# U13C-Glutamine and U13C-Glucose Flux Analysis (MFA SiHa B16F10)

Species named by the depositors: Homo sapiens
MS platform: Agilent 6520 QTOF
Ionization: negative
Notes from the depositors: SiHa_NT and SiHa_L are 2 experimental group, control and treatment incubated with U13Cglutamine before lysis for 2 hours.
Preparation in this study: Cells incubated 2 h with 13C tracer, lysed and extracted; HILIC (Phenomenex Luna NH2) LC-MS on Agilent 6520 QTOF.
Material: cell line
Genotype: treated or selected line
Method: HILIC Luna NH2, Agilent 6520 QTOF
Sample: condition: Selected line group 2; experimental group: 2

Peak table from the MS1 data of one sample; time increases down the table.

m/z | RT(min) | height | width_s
248.050 | 11.97 | 1.5e3 | 21
715.006 | 11.97 | 1.3e3 | 7
762.951 | 11.97 | 1.2e3 | 8
451.982 | 11.97 | 1.1e3 | 37
339.047 | 11.97 | 1.0e3 | 51
444.973 | 11.99 | 2.3e3 | 60
738.993 | 11.99 | 2.2e3 | 30
183.005 | 11.99 | 1.5e3 | 78
494.992 | 11.99 | 1.1e3 | 6
686.924 | 11.99 | 1.0e3 | 9
428.021 | 12.01 | 1.5e3 | 59
568.880 | 12.01 | 1.2e3 | 8
289.061 | 12.01 | 1.2e3 | 14
704.875 | 12.01 | 9.5e2 | 10
251.063 | 12.01 | 9.5e2 | 22
816.860 | 12.01 | 9.3e2 | 19
586.997 | 12.02 | 1.4e3 | 48
446.955 | 12.02 | 1.4e3 | 23
622.886 | 12.02 | 1.2e3 | 19
706.839 | 12.02 | 1.0e3 | 24
225.098 | 12.04 | 1.9e3 | 24
590.994 | 12.04 | 1.2e3 | 9
715.034 | 12.04 | 1.2e3 | 16
652.866 | 12.06 | 1.4e3 | 24
320.970 | 12.06 | 1.1e3 | 58
466.953 | 12.07 | 1.4e3 | 40
628.886 | 12.09 | 1.9e3 | 55
710.891 | 12.09 | 1.7e3 | 21
604.928 | 12.09 | 1.5e3 | 19
336.958 | 12.11 | 1.2e3 | 13
518.959 | 12.11 | 1.1e3 | 25
336.907 | 12.11 | 1.1e3 | 26
572.916 | 12.11 | 1.0e3 | 43
373.012 | 12.11 | 1.0e3 | 23
380.925 | 12.11 | 1.0e3 | 21
738.986 | 12.12 | 1.7e3 | 7
544.917 | 12.14 | 1.6e3 | 31
462.926 | 12.14 | 1.5e3 | 38
528.951 | 12.14 | 9.5e2 | 13
638.944 | 12.16 | 1.3e3 | 48
500.912 | 12.16 | 9.9e2 | 40
494.995 | 12.16 | 9.6e2 | 21
550.939 | 12.17 | 1.6e3 | 14
384.955 | 12.17 | 1.2e3 | 7
526.974 | 12.19 | 1.2e3 | 12
451.982 | 12.19 | 1.0e3 | 24
418.910 | 12.19 | 1.0e3 | 21
247.983 | 12.21 | 1.4e3 | 67
568.878 | 12.21 | 1.3e3 | 23
120.034 | 12.22 | 1.0e3 | 16
568.887 | 12.24 | 1.4e3 | 10
462.925 | 12.26 | 1.5e3 | 10
546.891 | 12.26 | 1.3e3 | 8
170.056 | 12.27 | 1.4e3 | 40
380.929 | 12.27 | 1.2e3 | 16
143.107 | 12.27 | 1.0e3 | 51
208.066 | 12.27 | 9.3e2 | 6
628.877 | 12.29 | 1.6e3 | 9
334.898 | 12.29 | 9.3e2 | 12
118.050 | 12.31 | 9.7e2 | 31
652.860 | 12.32 | 1.3e3 | 17
369.980 | 12.34 | 1.0e3 | 30
134.972 | 12.34 | 9.7e2 | 14
276.942 | 12.36 | 3.3e3 | 140
406.158 | 12.36 | 1.4e3 | 78
174.058 | 12.36 | 1.1e3 | 32
983.004 | 12.36 | 1.0e3 | 20
336.961 | 12.37 | 1.4e3 | 6
464.906 | 12.37 | 1.2e3 | 9
255.232 | 12.39 | 1.9e3 | 63
304.935 | 12.39 | 1.4e3 | 26
286.912 | 12.39 | 1.1e3 | 8
880.016 | 12.41 | 2.7e3 | 8
958.977 | 12.41 | 1.2e3 | 27
1030.013 | 12.41 | 1.1e3 | 21
331.264 | 12.41 | 1.0e3 | 13
599.231 | 12.41 | 9.5e2 | 13
271.096 | 12.42 | 2.4e3 | 8
195.050 | 12.42 | 1.9e3 | 22
195.083 | 12.42 | 1.5e3 | 6
462.916 | 12.42 | 1.1e3 | 31
474.940 | 12.44 | 2.3e3 | 47
146.028 | 12.44 | 1.7e3 | 91
652.851 | 12.44 | 1.0e3 | 11
308.099 | 12.46 | 1.4e3 | 19
465.169 | 12.46 | 9.3e2 | 32
201.024 | 12.47 | 1.1e3 | 114
177.984 | 12.49 | 1.6e3 | 77
302.949 | 12.49 | 1.5e3 | 37
492.895 | 12.49 | 1.1e3 | 30
253.019 | 12.49 | 1.1e3 | 27
416.896 | 12.49 | 9.7e2 | 24
116.071 | 12.51 | 9.8e2 | 46
570.861 | 12.51 | 9.8e2 | 34
178.982 | 12.52 | 1.2e3 | 98
289.067 | 12.52 | 1.1e3 | 26
174.956 | 12.54 | 1.6e3 | 27
458.907 | 12.54 | 1.5e3 | 40
193.056 | 12.54 | 1.2e3 | 17
598.952 | 12.54 | 1.2e3 | 16
464.897 | 12.54 | 1.0e3 | 9
392.936 | 12.56 | 3.0e3 | 52
336.955 | 12.57 | 1.0e3 | 9
183.006 | 12.59 | 1.4e3 | 47
178.979 | 12.59 | 1.2e3 | 11
428.854 | 12.59 | 9.6e2 | 10
534.810 | 12.61 | 1.2e3 | 14
286.905 | 12.61 | 9.6e2 | 28
540.905 | 12.61 | 9.5e2 | 4
334.897 | 12.62 | 3.1e3 | 15
289.067 | 12.64 | 1.1e3 | 17
255.107 | 12.66 | 2.0e3 | 37
262.941 | 12.66 | 1.0e3 | 20
380.927 | 12.66 | 1.0e3 | 21
331.268 | 12.67 | 1.1e3 | 43
440.870 | 12.69 | 1.8e3 | 13
329.985 | 12.69 | 1.6e3 | 15
195.083 | 12.69 | 1.5e3 | 42
358.889 | 12.69 | 1.0e3 | 9
180.954 | 12.71 | 1.4e3 | 32
304.932 | 12.71 | 1.2e3 | 10
612.799 | 12.72 | 1.3e3 | 18
120.033 | 12.72 | 1.2e3 | 12
288.969 | 12.72 | 1.0e3 | 60
562.802 | 12.72 | 1.0e3 | 5
428.854 | 12.72 | 9.7e2 | 5
540.822 | 12.74 | 1.3e3 | 46
594.797 | 12.76 | 1.3e3 | 18
556.795 | 12.76 | 1.0e3 | 64
238.958 | 12.77 | 1.6e3 | 63
612.794 | 12.79 | 1.5e3 | 53
94.981 | 12.81 | 2.1e3 | 154
824.724 | 12.81 | 1.5e3 | 55
376.905 | 12.82 | 2.3e3 | 57
158.953 | 12.82 | 9.7e2 | 11
275.106 | 12.82 | 9.3e2 | 10
546.835 | 12.86 | 1.1e3 | 10
512.832 | 12.87 | 1.3e3 | 61
930.686 | 12.87 | 1.0e3 | 56
283.264 | 12.89 | 1.7e3 | 147
534.815 | 12.91 | 1.4e3 | 57
532.976 | 12.91 | 1.1e3 | 6
180.951 | 12.92 | 1.4e3 | 23
368.885 | 12.96 | 1.3e3 | 19
208.071 | 12.96 | 9.8e2 | 36
336.960 | 12.99 | 1.1e3 | 32
244.904 | 12.99 | 9.4e2 | 17
434.855 | 13.01 | 2.0e3 | 59
286.901 | 13.01 | 1.1e3 | 28
195.086 | 13.02 | 1.3e3 | 13
546.831 | 13.02 | 1.1e3 | 17
331.265 | 13.02 | 1.0e3 | 16
352.860 | 13.04 | 1.4e3 | 57
340.984 | 13.04 | 9.7e2 | 8
328.892 | 13.06 | 1.5e3 | 16
216.921 | 13.06 | 9.5e2 | 28
255.102 | 13.07 | 1.2e3 | 9
336.906 | 13.09 | 1.3e3 | 34
368.889 | 13.09 | 1.2e3 | 14
164.969 | 13.11 | 2.4e3 | 8
246.897 | 13.11 | 1.1e3 | 25
328.890 | 13.12 | 1.7e3 | 26
289.067 | 13.12 | 1.2e3 | 8
157.125 | 13.12 | 9.7e2 | 16
257.045 | 13.14 | 1.4e3 | 30
428.849 | 13.14 | 1.3e3 | 42
456.837 | 13.16 | 1.3e3 | 63
193.054 | 13.16 | 1.2e3 | 41
275.106 | 13.17 | 1.1e3 | 44
358.938 | 13.21 | 1.5e3 | 12
177.983 | 13.22 | 1.5e3 | 18
192.068 | 13.22 | 1.1e3 | 22
562.801 | 13.22 | 1.1e3 | 29
246.901 | 13.22 | 9.5e2 | 25
368.886 | 13.24 | 1.3e3 | 23
347.884 | 13.24 | 1.0e3 | 11
138.943 | 13.26 | 2.8e3 | 113
450.831 | 13.27 | 1.1e3 | 49
333.059 | 13.29 | 2.7e3 | 21
440.864 | 13.29 | 2.0e3 | 42
176.928 | 13.29 | 1.6e3 | 27
310.879 | 13.29 | 1.3e3 | 15
244.907 | 13.29 | 1.2e3 | 39
285.095 | 13.31 | 1.3e3 | 7
506.830 | 13.32 | 1.7e3 | 57
289.064 | 13.32 | 1.2e3 | 11
352.863 | 13.34 | 1.5e3 | 18
350.870 | 13.34 | 1.5e3 | 60
331.268 | 13.34 | 1.1e3 | 100
183.003 | 13.34 | 1.0e3 | 13
222.928 | 13.37 | 1.7e3 | 70
285.100 | 13.37 | 1.5e3 | 16
180.953 | 13.37 | 1.5e3 | 35
322.888 | 13.37 | 1.0e3 | 15
116.072 | 13.37 | 9.5e2 | 27
230.927 | 13.39 | 2.7e3 | 52
158.951 | 13.39 | 1.3e3 | 46
134.973 | 13.41 | 2.5e3 | 102
131.082 | 13.41 | 2.3e3 | 50
289.070 | 13.41 | 9.8e2 | 7
164.968 | 13.44 | 2.5e3 | 27
263.004 | 13.44 | 1.5e3 | 4
162.960 | 13.46 | 2.1e3 | 44
247.042 | 13.46 | 1.7e3 | 16
441.135 | 13.46 | 1.2e3 | 14
158.949 | 13.47 | 1.1e3 | 8
405.933 | 13.49 | 1.0e3 | 10
255.026 | 13.51 | 1.0e3 | 12
155.013 | 13.52 | 2.3e3 | 19
156.018 | 13.54 | 2.4e3 | 20
194.004 | 13.54 | 2.1e3 | 18
259.977 | 13.54 | 2.1e3 | 18
157.022 | 13.56 | 2.9e3 | 18
133.036 | 13.56 | 2.4e3 | 21
194.006 | 13.56 | 1.8e3 | 14
255.233 | 13.56 | 1.7e3 | 186
299.968 | 13.56 | 1.2e3 | 15
365.941 | 13.56 | 1.1e3 | 17
158.026 | 13.56 | 1.1e3 | 21
261.982 | 13.57 | 1.0e3 | 16
174.955 | 13.59 | 2.0e3 | 26
236.015 | 13.59 | 1.1e3 | 15
301.063 | 13.61 | 1.8e3 | 14
136.043 | 13.61 | 1.7e3 | 18
305.075 | 13.61 | 1.4e3 | 10
380.959 | 13.61 | 1.0e3 | 19
211.032 | 13.62 | 1.4e3 | 9
304.074 | 13.62 | 1.3e3 | 15
154.057 | 13.62 | 1.3e3 | 15
285.997 | 13.62 | 1.2e3 | 18
317.999 | 13.62 | 9.3e2 | 7
381.963 | 13.64 | 2.1e3 | 24
173.102 | 13.64 | 1.6e3 | 34
303.073 | 13.64 | 1.4e3 | 13
421.955 | 13.64 | 1.2e3 | 25
401.043 | 13.64 | 1.2e3 | 16
345.024 | 13.64 | 1.2e3 | 15
193.055 | 13.64 | 1.1e3 | 15
143.107 | 13.64 | 9.8e2 | 66
325.050 | 13.64 | 9.3e2 | 10
391.284 | 13.64 | 9.3e2 | 12
320.099 | 13.66 | 2.3e3 | 12
360.048 | 13.66 | 1.2e3 | 9
347.038 | 13.66 | 1.1e3 | 13
361.051 | 13.67 | 2.8e3 | 14
313.986 | 13.67 | 2.8e3 | 22
339.069 | 13.67 | 2.8e3 | 15
277.003 | 13.67 | 2.7e3 | 23
250.031 | 13.67 | 2.3e3 | 17
306.079 | 13.67 | 1.2e3 | 16
253.033 | 13.67 | 1.1e3 | 11
228.049 | 13.67 | 1.0e3 | 12
402.048 | 13.67 | 1.0e3 | 9
173.043 | 13.69 | 3.3e3 | 17
317.088 | 13.69 | 3.0e3 | 15
315.990 | 13.69 | 2.3e3 | 24
131.045 | 13.69 | 2.0e3 | 17
337.066 | 13.69 | 1.9e3 | 12
363.058 | 13.69 | 1.9e3 | 16
129.038 | 13.69 | 1.8e3 | 18
364.061 | 13.69 | 1.7e3 | 14
316.083 | 13.69 | 1.5e3 | 12
177.037 | 13.69 | 1.4e3 | 14
209.023 | 13.69 | 1.4e3 | 22
382.968 | 13.69 | 1.3e3 | 26
279.009 | 13.69 | 1.2e3 | 21
343.079 | 13.69 | 1.1e3 | 6
317.996 | 13.69 | 9.8e2 | 15
322.106 | 13.69 | 9.3e2 | 14
319.094 | 13.71 | 2.8e3 | 15
341.076 | 13.71 | 2.5e3 | 11
315.081 | 13.71 | 2.4e3 | 15
359.044 | 13.71 | 2.0e3 | 15
362.055 | 13.71 | 2.0e3 | 13
337.062 | 13.71 | 1.8e3 | 16
174.957 | 13.71 | 1.3e3 | 13
383.971 | 13.71 | 1.2e3 | 16
155.946 | 13.71 | 1.2e3 | 16
288.003 | 13.71 | 9.6e2 | 7
379.955 | 13.72 | 2.6e3 | 24
318.090 | 13.72 | 2.3e3 | 13
340.072 | 13.72 | 1.8e3 | 16
419.948 | 13.72 | 1.7e3 | 22
252.038 | 13.72 | 1.7e3 | 21
342.078 | 13.72 | 1.5e3 | 14
467.014 | 13.72 | 1.0e3 | 13
213.034 | 13.72 | 9.4e2 | 20
278.006 | 13.74 | 1.9e3 | 14
321.101 | 13.74 | 1.3e3 | 16
318.140 | 13.74 | 1.1e3 | 6
338.068 | 13.74 | 1.0e3 | 7
289.063 | 13.76 | 1.1e3 | 19
403.049 | 13.76 | 9.5e2 | 15
316.995 | 13.79 | 1.5e3 | 21
208.069 | 13.79 | 1.4e3 | 43
212.031 | 13.79 | 1.3e3 | 24
485.920 | 13.79 | 1.3e3 | 23
211.029 | 13.81 | 1.5e3 | 22
270.935 | 13.86 | 1.7e3 | 33
192.069 | 13.86 | 1.3e3 | 56
140.938 | 13.86 | 9.5e2 | 18
276.942 | 13.87 | 1.0e3 | 19
193.056 | 13.87 | 9.8e2 | 10
227.198 | 13.87 | 9.3e2 | 14
164.966 | 13.89 | 2.3e3 | 22
291.053 | 13.89 | 1.2e3 | 9
263.067 | 13.89 | 9.9e2 | 8
132.030 | 13.91 | 1.8e3 | 7
705.999 | 13.91 | 1.6e3 | 34
202.053 | 13.91 | 1.1e3 | 39
244.905 | 13.91 | 9.8e2 | 46
406.157 | 13.92 | 1.2e3 | 35
247.046 | 13.94 | 1.7e3 | 15
246.979 | 13.94 | 1.5e3 | 25
227.100 | 13.94 | 1.3e3 | 36
291.094 | 13.94 | 1.2e3 | 18
167.080 | 13.97 | 2.0e3 | 55
164.969 | 13.99 | 2.3e3 | 31
562.034 | 14.01 | 2.0e3 | 20
204.968 | 14.01 | 1.6e3 | 27
275.105 | 14.01 | 1.6e3 | 40
357.027 | 14.02 | 1.7e3 | 39
216.920 | 14.02 | 1.1e3 | 16
729.086 | 14.02 | 1.0e3 | 19
667.117 | 14.04 | 3.3e3 | 21
662.100 | 14.04 | 1.9e3 | 24
572.069 | 14.04 | 1.7e3 | 17
243.044 | 14.04 | 1.3e3 | 11
285.046 | 14.04 | 1.2e3 | 6
567.051 | 14.06 | 3.2e3 | 22
550.086 | 14.06 | 2.6e3 | 21
251.062 | 14.06 | 1.7e3 | 16
331.265 | 14.07 | 1.1e3 | 26
193.053 | 14.07 | 1.0e3 | 10
221.059 | 14.09 | 2.0e3 | 21
672.133 | 14.09 | 1.7e3 | 19
689.099 | 14.09 | 1.2e3 | 13
251.064 | 14.09 | 1.1e3 | 28
164.963 | 14.11 | 2.1e3 | 11
291.056 | 14.11 | 1.5e3 | 23
227.202 | 14.11 | 9.4e2 | 119
546.072 | 14.12 | 1.0e3 | 24
98.952 | 14.14 | 2.6e3 | 113
124.964 | 14.14 | 1.8e3 | 55
193.056 | 14.14 | 1.3e3 | 21
473.285 | 14.14 | 1.1e3 | 32
433.293 | 14.16 | 1.4e3 | 43
177.039 | 14.17 | 1.4e3 | 37
255.024 | 14.17 | 1.0e3 | 20
261.128 | 14.17 | 9.8e2 | 13
146.039 | 14.19 | 1.6e3 | 18
285.047 | 14.19 | 1.1e3 | 31
285.097 | 14.21 | 1.5e3 | 37
185.091 | 14.22 | 2.1e3 | 47
475.301 | 14.22 | 9.4e2 | 32
174.059 | 14.26 | 2.1e3 | 126
432.266 | 14.26 | 1.1e3 | 11
157.123 | 14.27 | 1.2e3 | 51
255.021 | 14.27 | 9.4e2 | 6
289.063 | 14.32 | 1.2e3 | 36
432.261 | 14.32 | 1.1e3 | 49
416.269 | 14.34 | 1.6e3 | 106
181.005 | 14.37 | 1.0e3 | 10
198.913 | 14.37 | 9.6e2 | 7
247.049 | 14.39 | 1.6e3 | 14
192.071 | 14.41 | 1.6e3 | 12
406.160 | 14.42 | 9.4e2 | 5
441.135 | 14.44 | 1.2e3 | 77
400.868 | 14.44 | 1.1e3 | 9
249.033 | 14.46 | 1.1e3 | 12
258.923 | 14.47 | 9.4e2 | 11
176.929 | 14.49 | 1.6e3 | 67
705.993 | 14.49 | 1.4e3 | 27
216.922 | 14.49 | 1.2e3 | 49
233.924 | 14.51 | 1.1e3 | 47
331.264 | 14.51 | 1.1e3 | 20
221.056 | 14.51 | 9.3e2 | 20
292.891 | 14.52 | 1.4e3 | 24
232.063 | 14.52 | 1.2e3 | 63
291.097 | 14.54 | 1.3e3 | 22
234.923 | 14.54 | 1.2e3 | 22
285.101 | 14.54 | 1.1e3 | 8
171.138 | 14.54 | 9.3e2 | 12
261.127 | 14.56 | 1.1e3 | 32
202.056 | 14.56 | 9.4e2 | 13
192.067 | 14.57 | 1.1e3 | 6
235.110 | 14.57 | 9.6e2 | 26
448.267 | 14.59 | 9.4e2 | 17
146.037 | 14.61 | 1.2e3 | 14
404.232 | 14.61 | 9.5e2 | 70
306.071 | 14.62 | 1.1e3 | 4
288.919 | 14.64 | 9.7e2 | 13
384.015 | 14.64 | 9.4e2 | 23
334.142 | 14.66 | 9.7e2 | 26
118.953 | 14.67 | 2.1e3 | 27
256.897 | 14.69 | 1.8e3 | 31
192.070 | 14.69 | 1.2e3 | 7
277.125 | 14.69 | 1.1e3 | 32
274.906 | 14.69 | 1.0e3 | 8
443.117 | 14.69 | 9.5e2 | 14
